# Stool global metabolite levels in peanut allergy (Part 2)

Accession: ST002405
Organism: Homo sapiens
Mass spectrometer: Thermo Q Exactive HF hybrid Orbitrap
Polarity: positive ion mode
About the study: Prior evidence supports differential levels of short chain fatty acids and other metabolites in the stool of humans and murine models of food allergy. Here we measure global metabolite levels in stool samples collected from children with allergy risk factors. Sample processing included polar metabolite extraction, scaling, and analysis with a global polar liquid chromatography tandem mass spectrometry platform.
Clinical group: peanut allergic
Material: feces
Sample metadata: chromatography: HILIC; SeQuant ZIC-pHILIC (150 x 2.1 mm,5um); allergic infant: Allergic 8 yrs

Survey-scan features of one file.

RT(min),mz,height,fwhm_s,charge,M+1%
8.92,232.155,2.4e5,9,-,-
8.92,306.165,2.4e5,11,-,-
8.92,192.087,2.4e5,6,-,-
8.92,86.061,2.2e5,12,-,-
8.92,285.157,2.2e5,14,-,-
8.92,306.167,2.1e5,12,-,-
8.92,330.114,2.1e5,24,-,-
8.92,290.125,1.5e5,56,-,-
8.92,354.284,1.2e5,14,-,-
8.92,382.173,1.2e5,15,-,-
8.92,207.087,1.1e5,6,-,-
8.92,404.155,1.1e5,11,-,-
8.94,118.063,7.6e5,6,-,-
8.94,275.072,2.2e5,20,-,-
8.94,286.138,2.2e5,18,-,-
8.94,225.085,1.9e5,12,-,-
8.94,232.153,1.7e5,17,-,-
8.94,134.082,1.6e5,19,-,-
8.94,214.118,1.4e5,24,-,-
8.94,272.133,1.3e5,31,-,-
8.94,350.181,1.1e5,14,-,-
8.96,168.066,7.7e5,14,-,-
8.96,296.167,5.7e5,11,-,-
8.96,242.104,4.7e5,21,-,-
8.96,200.103,4.3e5,7,-,-
8.96,271.130,3.4e5,17,-,-
8.96,241.130,3.2e5,15,-,-
8.96,206.046,2.9e5,7,-,-
8.96,294.168,2.5e5,8,-,-
8.96,341.173,2.0e5,14,1,31
8.96,112.088,1.8e5,14,-,-
8.96,180.069,1.8e5,9,-,-
8.96,127.123,1.6e5,9,-,-
8.96,215.104,1.5e5,9,-,-
8.96,216.099,1.4e5,6,-,-
8.96,130.140,1.4e5,8,-,-
8.96,232.128,1.4e5,9,-,-
8.96,357.177,1.3e5,13,-,-
8.96,300.344,1.2e5,7,-,-
8.96,174.077,1.2e5,6,-,-
8.96,238.107,1.2e5,21,-,-
8.96,117.783,1.1e5,13,-,-
8.96,246.097,1.1e5,43,-,-
8.98,202.108,5.3e5,17,-,-
8.98,239.102,4.1e5,12,-,-
8.98,231.105,2.9e5,14,-,-
8.98,213.099,2.9e5,21,-,-
8.98,282.133,2.8e5,17,-,-
8.98,198.077,2.6e5,9,-,-
8.98,118.040,2.5e5,9,-,-
8.98,267.135,2.4e5,18,-,-
8.98,271.128,2.4e5,20,-,-
8.98,192.088,2.4e5,7,-,-
8.98,163.133,2.3e5,20,-,-
8.98,306.153,2.1e5,11,-,-
8.98,278.122,2.0e5,14,-,-
8.98,113.035,1.9e5,7,-,-
8.98,308.132,1.9e5,20,-,-
8.98,300.338,1.7e5,18,-,-
8.98,236.114,1.7e5,11,-,-
8.98,404.152,1.6e5,12,-,-
8.98,294.164,1.6e5,12,-,-
8.98,221.114,1.5e5,8,-,-
8.98,184.072,1.5e5,14,-,-
8.98,382.169,1.4e5,14,-,-
8.98,227.104,1.3e5,14,-,-
8.98,269.115,1.2e5,33,-,-
8.98,287.160,1.2e5,9,-,-
9.01,242.101,3.9e5,24,-,-
9.01,239.104,3.1e5,21,-,-
9.01,139.018,2.9e5,17,-,-
9.01,302.133,2.3e5,16,-,-
9.01,330.118,2.2e5,21,-,-
9.01,129.734,2.2e5,11,-,-
9.01,130.033,1.7e5,12,-,-
9.01,241.117,1.7e5,31,-,-
9.01,336.202,1.7e5,10,-,-
9.01,236.185,1.5e5,40,-,-
9.01,172.108,1.5e5,15,-,-
9.04,203.103,4.1e5,6,-,-
9.04,282.135,3.3e5,14,-,-
9.04,265.153,3.2e5,16,-,-
9.04,220.119,2.6e5,20,-,-
9.04,161.092,2.3e5,15,-,-
9.04,238.108,2.2e5,14,-,-
9.04,200.104,2.1e5,7,-,-
9.04,236.112,1.7e5,17,-,-
9.04,232.130,1.6e5,13,-,-
9.04,335.170,1.4e5,16,-,-
9.04,77.939,1.2e5,8,-,-
9.06,216.122,2.8e5,13,-,-
9.06,345.201,2.6e5,17,-,-
9.06,117.783,2.4e5,13,-,-
9.08,159.113,6.1e5,9,-,-
9.08,177.088,6.1e5,12,-,-
9.08,117.782,5.7e5,7,3,31
9.08,118.392,5.1e5,14,-,-
9.08,131.084,4.8e5,14,-,-
9.08,194.119,4.6e5,5,-,-
9.08,312.182,3.9e5,9,-,-
9.08,209.129,3.3e5,8,-,-
9.08,216.124,3.2e5,14,-,-
9.08,334.188,2.3e5,14,-,-
9.08,265.156,2.3e5,24,-,-
9.08,308.136,2.1e5,47,-,-
9.08,302.136,2.1e5,40,-,-
9.08,130.102,1.8e5,12,-,-
9.08,250.073,1.8e5,13,-,-
9.08,118.113,1.7e5,10,-,-
9.08,118.120,1.5e5,16,-,-
9.08,202.145,1.4e5,16,-,-
9.08,370.150,1.3e5,7,-,-
9.08,118.056,1.2e5,15,-,-
9.08,107.873,1.2e5,21,-,-
9.11,130.114,7.3e5,11,-,-
9.11,334.148,4.8e5,23,-,-
9.11,250.076,2.5e5,13,-,-
9.11,123.097,1.9e5,11,-,-
9.11,224.114,1.9e5,24,-,-
9.11,315.190,1.3e5,15,-,-
9.13,117.806,2.8e5,16,-,-
9.13,118.368,2.4e5,18,-,-
9.13,96.081,2.3e5,6,-,-
9.13,241.119,2.1e5,33,-,-
9.13,339.190,2.1e5,12,-,-
9.13,117.687,1.6e5,9,-,-
9.13,219.105,1.5e5,4,-,-
9.13,235.164,1.4e5,11,-,-
9.13,230.175,1.4e5,18,-,-
9.16,200.092,7.9e5,17,1,7
9.16,300.173,4.8e5,12,-,-
9.16,166.087,2.4e5,5,-,-
9.16,130.050,2.2e5,10,-,-
9.16,189.087,2.1e5,10,-,-
9.16,339.193,1.5e5,10,-,-
9.16,240.085,1.5e5,10,-,-
9.16,315.193,1.3e5,9,-,-
9.18,118.065,8.2e5,9,-,-
9.18,250.141,7.9e5,10,-,-
9.18,335.180,6.8e5,12,1,21
9.18,316.138,4.7e5,17,-,-
9.18,77.092,3.4e5,18,-,-
9.18,204.123,3.2e5,12,-,-
9.18,72.092,2.9e5,15,-,-
9.18,334.185,2.5e5,11,-,-
9.18,118.391,2.4e5,23,-,-
9.18,224.112,1.9e5,30,-,-
9.18,121.779,1.7e5,22,-,-
9.18,216.159,1.7e5,19,-,-
9.18,262.139,1.6e5,11,-,-
9.18,213.098,1.6e5,16,-,-
9.18,243.133,1.4e5,7,-,-
9.18,354.287,1.3e5,5,-,-
9.18,86.360,1.2e5,17,-,-
9.18,328.195,1.2e5,10,-,-
9.20,250.139,8.0e5,12,-,-
9.20,335.183,6.6e5,12,1,21
9.20,89.108,6.4e5,18,-,-
9.20,155.043,5.4e5,13,-,-
9.20,289.177,4.8e5,27,-,-
9.20,218.157,4.7e5,19,-,-
9.20,316.141,4.4e5,13,-,-
9.20,231.170,3.1e5,12,-,-
9.20,118.069,2.5e5,13,-,-
9.20,198.197,2.2e5,23,-,-
9.20,175.071,2.1e5,6,-,-
9.20,249.122,1.8e5,10,-,-
9.20,133.033,1.3e5,6,-,-
9.20,288.100,1.3e5,15,-,-
9.22,246.107,7.4e5,13,1,10
9.22,155.043,5.4e5,10,-,-
9.22,203.140,3.3e5,13,-,-
9.22,275.122,2.7e5,13,-,-
9.22,312.179,2.2e5,17,-,-
9.22,211.070,2.1e5,7,-,-
9.22,324.190,2.0e5,11,-,-
9.22,164.074,1.8e5,10,-,-
9.22,148.061,1.4e5,9,-,-
9.22,240.142,1.3e5,18,-,-
9.22,77.937,1.1e5,19,-,-
9.25,204.124,4.1e5,18,-,-
9.25,303.120,3.7e5,13,-,-
9.25,174.113,3.4e5,13,-,-
9.25,231.171,2.0e5,15,-,-
9.25,300.157,1.9e5,9,-,-
9.25,292.138,1.6e5,10,-,-
9.25,260.198,1.5e5,9,-,-
9.25,271.139,1.5e5,12,-,-
9.25,424.181,1.5e5,5,-,-
9.25,157.097,1.5e5,6,-,-
9.28,248.125,6.9e5,7,-,-
9.28,261.146,5.4e5,32,-,-
9.28,333.167,4.7e5,21,-,-
9.28,359.194,4.6e5,9,-,-
9.28,203.138,4.5e5,10,-,-
9.28,164.092,4.4e5,12,-,-
9.28,303.117,4.3e5,10,-,-
9.28,191.148,3.1e5,6,-,-
9.28,211.072,2.9e5,9,-,-
9.28,216.098,2.3e5,8,-,-
